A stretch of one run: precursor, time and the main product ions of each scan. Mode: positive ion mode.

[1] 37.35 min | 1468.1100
LARGE (> 30 %) | 703.6063; 704.6140; 733.5751; 734.5852; 735.5729; 764.5795; 765.5613; 947.6444; 948.6392
MEDIUM (10–30 %) | 732.6277; 736.5918; 748.5748; 749.5999
SMALL (≤ 10 %) | 707.6381; 747.6058; 750.6772; 761.6025; 762.6415; 779.6870; 917.8613; 918.6672; 1409.1869

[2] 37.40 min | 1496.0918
LARGE (> 30 %) | 732.5979; 764.5859
MEDIUM (10–30 %) | 746.5925; 778.6713
SMALL (≤ 10 %) | 706.6105; 765.2249; 790.6215; 915.7389; 947.7377; 1437.2004

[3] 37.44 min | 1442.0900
LARGE (> 30 %) | 184.0726
MEDIUM (10–30 %) | 185.0764; 186.0772

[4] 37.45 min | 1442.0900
LARGE (> 30 %) | 706.6338; 707.5808; 708.5950; 709.6641; 733.6003; 734.6250; 735.6046; 736.6186
MEDIUM (10–30 %) | 710.6013; 722.6836; 723.7131; 732.6031; 748.6813; 749.6802; 1383.1558
SMALL (≤ 10 %) | 720.6580; 721.6887; 746.7235; 747.6895; 750.6201; 917.7795; 918.7125

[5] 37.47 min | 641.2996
LARGE (> 30 %) | 267.2215; 624.2834
MEDIUM (10–30 %) | 339.9754; 584.3516; 585.3909; 623.6509
SMALL (≤ 10 %) | 249.2710; 583.3739; 624.8865

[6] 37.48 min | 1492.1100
LARGE (> 30 %) | 732.6040; 733.6082; 734.6093; 758.6019; 759.6158; 760.6179
MEDIUM (10–30 %) | 746.6222; 747.6418; 773.7161; 774.6824; 1433.2631
SMALL (≤ 10 %) | 748.6182; 772.6960; 818.4816; 844.8168; 915.6893; 916.7683; 917.7681; 941.8036; 942.7423; 943.7900

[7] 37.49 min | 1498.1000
LARGE (> 30 %) | 732.5582; 733.5853; 734.6061; 764.5699; 765.5884; 766.5952
MEDIUM (10–30 %) | 746.6136; 747.6432; 779.5822; 1439.2142
SMALL (≤ 10 %) | 748.6659; 778.7057; 780.6393; 791.7148; 792.7209; 795.6658; 915.6813; 916.7689; 917.6716; 948.7306; 949.7034; 978.7709

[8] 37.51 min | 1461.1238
LARGE (> 30 %) | 703.6124; 758.5894; 941.6896
SMALL (≤ 10 %) | 685.6638; 717.6141; 728.6189; 729.5826; 732.6685; 754.5595; 755.6720; 772.5933; 882.6479; 915.7521; 941.0619; 1402.1466

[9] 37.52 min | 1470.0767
LARGE (> 30 %) | 706.5630; 764.5990
MEDIUM (10–30 %) | 778.5986
SMALL (≤ 10 %) | 720.6432; 734.6250; 735.6837; 736.6234; 738.6919; 765.5918; 766.6821; 767.6865; 889.7021; 947.6956; 948.7377; 949.7903; 1411.1892

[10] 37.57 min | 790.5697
LARGE (> 30 %) | 184.0268; 605.5976
MEDIUM (10–30 %) | 649.5933
SMALL (≤ 10 %) | 524.3459; 606.3229

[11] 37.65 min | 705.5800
LARGE (> 30 %) | 184.0112; 185.0021
MEDIUM (10–30 %) | 186.0371; 687.6221

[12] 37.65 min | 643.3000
LARGE (> 30 %) | 267.2434; 626.2009
MEDIUM (10–30 %) | 268.2451; 269.2500; 341.9919
SMALL (≤ 10 %) | 340.0638; 341.0120; 624.6697

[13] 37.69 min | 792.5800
LARGE (> 30 %) | 184.0279; 607.6316
MEDIUM (10–30 %) | 184.9771; 651.5704; 733.5267
SMALL (≤ 10 %) | 186.0254; 525.3884; 526.3368; 605.6138; 606.6238; 609.6174; 623.6612; 774.5355

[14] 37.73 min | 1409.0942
LARGE (> 30 %) | 703.5918; 706.5731; 889.6483
SMALL (≤ 10 %) | 676.6439; 677.6210; 685.6541; 704.6062; 705.6281; 717.7159; 720.5663; 732.6635; 733.6808; 809.7661; 886.7466; 888.8274

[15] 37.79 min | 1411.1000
LARGE (> 30 %) | 678.6155; 679.6416; 704.5966; 706.5571; 707.5670; 708.5339; 732.6716; 733.6490; 889.7737; 890.6449; 891.6417
MEDIUM (10–30 %) | 703.6837; 705.5878; 721.6471; 746.7084; 1352.0264
SMALL (≤ 10 %) | 692.6285; 693.6000; 747.6417; 889.0885; 915.8407; 916.6921

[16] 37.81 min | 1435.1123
LARGE (> 30 %) | 703.6272; 732.6082; 915.6434
SMALL (≤ 10 %) | 685.6961; 717.6860; 746.6958; 916.4171

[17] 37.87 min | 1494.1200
LARGE (> 30 %) | 732.6033; 733.6183; 734.5918; 735.6068; 759.5980; 760.6331; 761.6211
MEDIUM (10–30 %) | 736.6520; 747.6796; 748.6727; 749.6244; 758.5781; 762.6129; 774.6221; 775.6690; 1435.1840
SMALL (≤ 10 %) | 773.6149; 776.7465; 790.6171; 918.7358; 944.7462; 974.7688

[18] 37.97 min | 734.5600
LARGE (> 30 %) | 184.0312; 185.0167
MEDIUM (10–30 %) | 186.0493

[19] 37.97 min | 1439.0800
LARGE (> 30 %) | 706.5399; 707.5417; 732.5773; 733.5819
MEDIUM (10–30 %) | 720.5635; 721.6511; 746.6003; 747.5881; 1380.0552
SMALL (≤ 10 %) | 708.1511; 734.5291; 889.6689; 890.6252; 915.6542; 916.6165

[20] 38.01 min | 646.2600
LARGE (> 30 %) | 628.4538; 629.4250
MEDIUM (10–30 %) | 269.3158; 270.3145; 281.2877; 589.3848; 590.4072; 627.6368; 637.2321
SMALL (≤ 10 %) | 267.2603; 308.2287; 309.2400; 341.2071; 342.3468; 343.1525; 363.3219; 364.3896; 504.5966; 511.5113; 585.1509; 610.8969; 637.9435

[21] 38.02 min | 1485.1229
LARGE (> 30 %) | 703.5802; 782.6066; 965.6609
SMALL (≤ 10 %) | 717.5937; 732.5632; 733.5470; 752.5868; 753.5597; 783.6279; 796.5883; 885.7219; 966.6482; 1426.0848

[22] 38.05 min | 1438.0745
LARGE (> 30 %) | 706.5675; 732.5658
MEDIUM (10–30 %) | 720.5746; 746.5800
SMALL (≤ 10 %) | 705.7231; 707.2024; 733.5564; 734.6435; 889.7161; 915.6451; 917.6710; 1379.0535

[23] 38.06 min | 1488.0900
LARGE (> 30 %) | 706.5940; 782.6143
MEDIUM (10–30 %) | 720.6004; 796.6515
SMALL (≤ 10 %) | 730.6375; 732.6703; 756.6683; 758.6783; 783.5754; 784.6141; 889.7325; 965.7830; 966.7798; 967.7538; 1429.1082

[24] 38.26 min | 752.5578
LARGE (> 30 %) | 184.0484; 611.5293
MEDIUM (10–30 %) | 526.3344
SMALL (≤ 10 %) | 466.3619; 597.6121; 693.5371

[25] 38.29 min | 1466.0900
LARGE (> 30 %) | 732.6149; 733.6067; 734.6218
MEDIUM (10–30 %) | 747.7194
SMALL (≤ 10 %) | 706.6466; 707.6601; 746.6554; 748.7214; 759.6969; 760.7332; 916.7593; 917.7052; 1407.2543

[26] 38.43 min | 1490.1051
LARGE (> 30 %) | 732.5702; 758.5903
MEDIUM (10–30 %) | 746.6891; 772.6523
SMALL (≤ 10 %) | 706.5050; 707.5616; 783.5969; 784.6481; 915.7041; 941.7258; 1431.1176

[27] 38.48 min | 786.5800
LARGE (> 30 %) | 184.0726
MEDIUM (10–30 %) | 185.0763; 186.0770
SMALL (≤ 10 %) | 120.9656; 124.9994; 164.0075; 187.0805; 645.4830

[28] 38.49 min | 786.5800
LARGE (> 30 %) | 184.0157; 185.0292; 645.5365; 743.5203
MEDIUM (10–30 %) | 186.0282
SMALL (≤ 10 %) | 187.0132; 663.5709; 727.5121

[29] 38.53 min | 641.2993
LARGE (> 30 %) | 267.2284; 624.2210
MEDIUM (10–30 %) | 339.9810
SMALL (≤ 10 %) | 624.9532

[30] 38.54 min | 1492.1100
LARGE (> 30 %) | 732.6130; 733.5608; 734.5955; 758.5771; 759.5939; 760.5870
MEDIUM (10–30 %) | 747.6020; 773.5967; 1433.0939
SMALL (≤ 10 %) | 746.6761; 748.6327; 772.7153; 774.6564; 915.8201; 916.6337; 917.7914; 941.7096; 942.6985; 943.7585

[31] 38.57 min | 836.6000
LARGE (> 30 %) | 184.0189
MEDIUM (10–30 %) | 185.0079; 651.5729
SMALL (≤ 10 %) | 186.0001

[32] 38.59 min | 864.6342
LARGE (> 30 %) | 184.0725; 522.5214
MEDIUM (10–30 %) | 284.2938
SMALL (≤ 10 %) | 96.9534; 131.8477; 140.8448; 162.1439; 208.7690; 256.2619; 264.0493; 291.3456; 302.3006; 365.3183; 463.4127; 529.8380; 572.9666; 807.6457; 844.1564

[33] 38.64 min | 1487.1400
LARGE (> 30 %) | 705.6372; 782.6296; 965.6849
SMALL (≤ 10 %) | 703.6142; 704.6555; 719.7260; 754.6436; 758.6487; 783.6764; 784.7228; 796.7285; 888.6786; 941.7223; 966.7263; 967.7185; 1428.1429

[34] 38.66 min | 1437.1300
LARGE (> 30 %) | 705.6115; 732.5717; 915.6520
SMALL (≤ 10 %) | 704.6641; 719.6956; 733.6356; 746.5435; 759.7034; 916.6853; 917.7637; 1378.1764

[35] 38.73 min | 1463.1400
LARGE (> 30 %) | 705.6534; 758.6071; 941.6976
SMALL (≤ 10 %) | 704.6395; 719.7705; 759.6549; 772.6886; 861.7372; 942.8711; 943.8616

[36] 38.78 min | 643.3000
LARGE (> 30 %) | 267.2526; 626.3338
MEDIUM (10–30 %) | 268.2401; 269.2700; 342.0305; 625.4518
SMALL (≤ 10 %) | 339.9621; 341.1030; 531.4225; 583.6394; 586.4855; 587.5292

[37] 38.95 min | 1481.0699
LARGE (> 30 %) | 720.5861; 721.5918; 722.7074; 759.7371; 760.6591; 761.6162
MEDIUM (10–30 %) | 723.6790; 735.6106; 737.7147; 749.6096; 758.5579; 774.6200; 776.6844; 906.7888
SMALL (≤ 10 %) | 705.9812; 733.6089; 736.2828; 882.5730; 942.4924; 959.8618; 961.8470; 1421.1172

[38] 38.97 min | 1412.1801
LARGE (> 30 %) | 705.6404; 706.6382; 707.6265; 889.6893; 890.6963
MEDIUM (10–30 %) | 888.7045
SMALL (≤ 10 %) | 719.5961; 720.6263; 721.6843

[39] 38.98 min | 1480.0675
LARGE (> 30 %) | 720.6304; 721.6058; 722.5609; 758.6666; 759.7280; 760.6560
MEDIUM (10–30 %) | 734.7018; 735.6215; 747.6653; 773.7429; 774.7308; 1421.1787
SMALL (≤ 10 %) | 732.5768; 733.5623; 736.7866; 746.7389; 748.7112; 761.7981; 772.6002; 905.7180; 942.6678; 943.7512

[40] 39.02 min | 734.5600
LARGE (> 30 %) | 184.0465; 185.0344
MEDIUM (10–30 %) | 186.0190
SMALL (≤ 10 %) | 350.2435

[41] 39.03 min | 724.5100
LARGE (> 30 %) | 360.2487; 364.2596; 365.2483; 366.2526; 706.5351
MEDIUM (10–30 %) | 359.2358; 361.2319; 668.3937
SMALL (≤ 10 %) | 267.2476; 583.5232; 648.4362

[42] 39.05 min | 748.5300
LARGE (> 30 %) | 390.2487
MEDIUM (10–30 %) | 359.2302; 388.2570; 730.5381
SMALL (≤ 10 %) | 183.9973; 361.2532; 362.2158; 387.3159; 607.5388

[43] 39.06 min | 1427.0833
LARGE (> 30 %) | 705.7150; 706.6316; 707.6911; 720.6681; 721.6086; 722.5607; 903.6694; 904.6639; 905.7247
MEDIUM (10–30 %) | 734.7197
SMALL (≤ 10 %) | 308.2386; 694.5513; 708.7466; 719.6198; 735.6776; 736.6266; 844.5591; 845.6006; 890.8181; 906.5879; 1368.1442

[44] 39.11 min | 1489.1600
LARGE (> 30 %) | 705.6743; 784.5929; 967.6466
SMALL (≤ 10 %) | 706.6001; 707.6536; 719.6389; 782.6232; 783.6244; 798.6232; 965.6678; 966.6775

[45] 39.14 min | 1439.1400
LARGE (> 30 %) | 706.6066; 707.6013; 732.5564; 733.5803; 734.5588; 915.6360; 916.6396; 917.6019
MEDIUM (10–30 %) | 705.5973
SMALL (≤ 10 %) | 720.6792; 721.6560; 746.5773; 747.6880; 748.6692; 836.6704; 856.6053; 889.7776; 1380.2435

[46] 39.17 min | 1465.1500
LARGE (> 30 %) | 705.6301; 706.6144; 707.6110; 758.6348; 759.5986; 760.6320; 942.6818; 943.6920
MEDIUM (10–30 %) | 732.5954; 733.6788; 941.6882
SMALL (≤ 10 %) | 720.6664; 721.5657; 746.6929; 747.6157; 761.6467; 772.6459; 773.5999; 774.6388; 889.7944; 1406.2075

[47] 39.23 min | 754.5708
LARGE (> 30 %) | 183.9896; 695.4863
MEDIUM (10–30 %) | 571.4908; 613.5389
SMALL (≤ 10 %) | 599.6274; 696.3377

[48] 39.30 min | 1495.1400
LARGE (> 30 %) | 705.6219; 790.6171; 973.6343
SMALL (≤ 10 %) | 719.5610; 733.6857; 735.5603; 736.6874; 737.6804; 759.6949; 762.7753; 791.6605; 804.6704; 974.9324; 1436.2716

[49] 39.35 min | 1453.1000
LARGE (> 30 %) | 705.7865; 706.6180; 720.6852; 721.5763; 732.5966; 733.5896; 746.6631; 747.6948; 748.6350; 930.7703; 931.8076
MEDIUM (10–30 %) | 707.6276; 903.8246; 929.6542
SMALL (≤ 10 %) | 708.3384; 734.7822; 735.5692; 760.0758; 760.9402; 763.7483; 856.4733; 1394.1733

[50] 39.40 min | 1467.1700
LARGE (> 30 %) | 706.6902; 707.6748; 708.7060; 759.6737; 760.6552; 761.6523; 762.6564; 943.7158; 944.7465; 945.7466
MEDIUM (10–30 %) | 705.6953; 709.7267; 732.6895; 733.7415; 734.6801; 735.7615; 747.7120; 758.6932; 942.7009
SMALL (≤ 10 %) | 721.6173; 775.7396; 1408.2826

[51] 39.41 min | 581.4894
LARGE (> 30 %) | 279.2436; 525.3201
MEDIUM (10–30 %) | 267.1860; 489.4826; 563.4931; 581.4863
SMALL (≤ 10 %) | 123.1093; 171.0754; 185.1588; 197.0818; 199.1386; 201.1169; 261.2647; 265.2245; 277.2388; 283.1799; 285.3573; 469.3199; 507.6120; 526.3474; 545.4987; 565.1956

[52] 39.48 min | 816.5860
LARGE (> 30 %) | 183.9984
MEDIUM (10–30 %) | 550.3196; 631.5856; 675.5866
SMALL (≤ 10 %) | 506.3434; 756.5385; 798.6990

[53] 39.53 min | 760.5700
LARGE (> 30 %) | 184.0241
MEDIUM (10–30 %) | 185.0140; 186.0135

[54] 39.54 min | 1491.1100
LARGE (> 30 %) | 732.5680; 733.5941; 758.5653; 759.6155; 784.5930; 785.5950; 968.6826; 969.6992
MEDIUM (10–30 %) | 705.6376; 706.6410; 707.7000; 746.6415; 772.5497; 773.7129; 786.5955; 967.7181; 1432.0814
SMALL (≤ 10 %) | 747.5945; 799.7327; 915.7751; 916.7213; 942.7507

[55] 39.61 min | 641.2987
LARGE (> 30 %) | 267.2425; 624.2332
MEDIUM (10–30 %) | 339.9658
SMALL (≤ 10 %) | 249.3068; 585.4697; 622.8467

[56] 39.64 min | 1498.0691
LARGE (> 30 %) | 706.6970; 707.6727; 732.6426; 740.7126; 758.6966; 766.7271; 790.7180; 791.7412; 792.6514; 793.7352; 975.7173
MEDIUM (10–30 %) | 690.6623; 705.5952; 708.7012; 714.7210; 716.6707; 784.6733; 808.6658; 973.8015; 974.7269; 976.7749; 1439.2184

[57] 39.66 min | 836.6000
LARGE (> 30 %) | 184.0266; 651.5804
MEDIUM (10–30 %) | 185.0156
SMALL (≤ 10 %) | 186.0280; 705.6581

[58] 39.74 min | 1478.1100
LARGE (> 30 %) | 720.5960; 758.6115
MEDIUM (10–30 %) | 732.5851; 734.5839; 746.5909; 772.6019
SMALL (≤ 10 %) | 760.5673; 903.7449; 941.7152; 1419.1597

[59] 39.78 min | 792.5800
LARGE (> 30 %) | 184.0272; 651.5651
MEDIUM (10–30 %) | 185.0227
SMALL (≤ 10 %) | 186.0374; 550.3489; 551.3650; 552.3671; 650.5874

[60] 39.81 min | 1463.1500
LARGE (> 30 %) | 705.6320; 758.5902; 941.6818
MEDIUM (10–30 %) | 772.6757
SMALL (≤ 10 %) | 704.5857; 706.5614; 717.5789; 719.7186; 759.6718; 942.7379; 943.6550

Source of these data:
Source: Homo sapiens
Mass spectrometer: LTQ Orbitrap Velos
Preparation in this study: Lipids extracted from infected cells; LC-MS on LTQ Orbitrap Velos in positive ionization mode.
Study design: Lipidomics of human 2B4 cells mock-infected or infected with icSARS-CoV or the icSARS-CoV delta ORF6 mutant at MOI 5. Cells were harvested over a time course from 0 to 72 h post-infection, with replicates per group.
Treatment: mock infection
Material: cells
Strain: 2B4
Time: 24 h post-infection
Method: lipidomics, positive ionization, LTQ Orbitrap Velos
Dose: MOI 5
Dataset: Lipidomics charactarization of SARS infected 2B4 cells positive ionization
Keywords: proteomics
